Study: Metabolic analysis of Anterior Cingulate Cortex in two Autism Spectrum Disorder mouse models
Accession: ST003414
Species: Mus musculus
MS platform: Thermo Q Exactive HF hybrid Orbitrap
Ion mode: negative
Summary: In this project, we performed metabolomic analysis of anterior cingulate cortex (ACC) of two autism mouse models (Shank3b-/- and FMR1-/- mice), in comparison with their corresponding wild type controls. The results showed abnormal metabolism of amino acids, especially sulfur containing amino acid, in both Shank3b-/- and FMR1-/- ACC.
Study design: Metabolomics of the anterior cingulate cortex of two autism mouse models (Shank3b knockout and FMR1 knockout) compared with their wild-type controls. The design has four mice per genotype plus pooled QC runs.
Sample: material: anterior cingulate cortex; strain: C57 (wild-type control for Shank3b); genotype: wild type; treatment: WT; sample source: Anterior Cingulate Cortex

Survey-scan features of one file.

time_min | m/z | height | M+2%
14.74 | 573.2085 | 2.4e5 | -
14.74 | 194.0308 | 2.2e5 | -
14.74 | 177.0167 | 2.0e5 | -
14.74 | 487.2229 | 1.9e5 | -
14.75 | 592.3637 | 4.0e5 | -
14.75 | 740.4379 | 3.9e5 | -
14.75 | 325.2755 | 2.3e5 | -
14.75 | 150.0239 | 2.0e5 | -
14.75 | 229.9431 | 1.9e5 | -
14.75 | 145.0297 | 1.8e5 | -
14.75 | 230.9396 | 1.7e5 | -
14.77 | 435.2532 | 7.1e5 | -
14.77 | 604.3637 | 6.3e5 | -
14.77 | 768.3960 | 4.5e5 | -
14.77 | 564.3319 | 3.0e5 | -
14.77 | 176.0202 | 2.4e5 | -
14.77 | 664.4208 | 2.2e5 | -
14.77 | 947.4994 | 2.2e5 | -
14.77 | 736.3712 | 2.0e5 | -
14.78 | 138.5875 | 8.3e5 | -
14.78 | 664.3849 | 5.5e5 | -
14.78 | 636.3516 | 5.1e5 | -
14.80 | 626.2789 | 1.1e6 | -
14.80 | 269.2490 | 7.0e5 | -
14.80 | 1245.8983 | 5.9e5 | -
14.80 | 620.3581 | 5.6e5 | -
14.80 | 530.3019 | 4.9e5 | -
14.80 | 787.5338 | 3.8e5 | -
14.80 | 494.3266 | 3.2e5 | -
14.80 | 190.0754 | 2.9e5 | -
14.80 | 832.5705 | 2.1e5 | -
14.80 | 1062.8130 | 7.3e5 | -
14.80 | 233.0434 | 3.9e5 | -
14.80 | 216.0389 | 3.3e5 | -
14.82 | 634.3737 | 7.4e5 | -
14.82 | 542.4665 | 7.4e5 | -
14.82 | 255.9043 | 5.7e5 | -
14.82 | 641.4651 | 5.5e5 | -
14.82 | 928.4840 | 4.7e5 | -
14.82 | 388.2542 | 4.3e5 | -
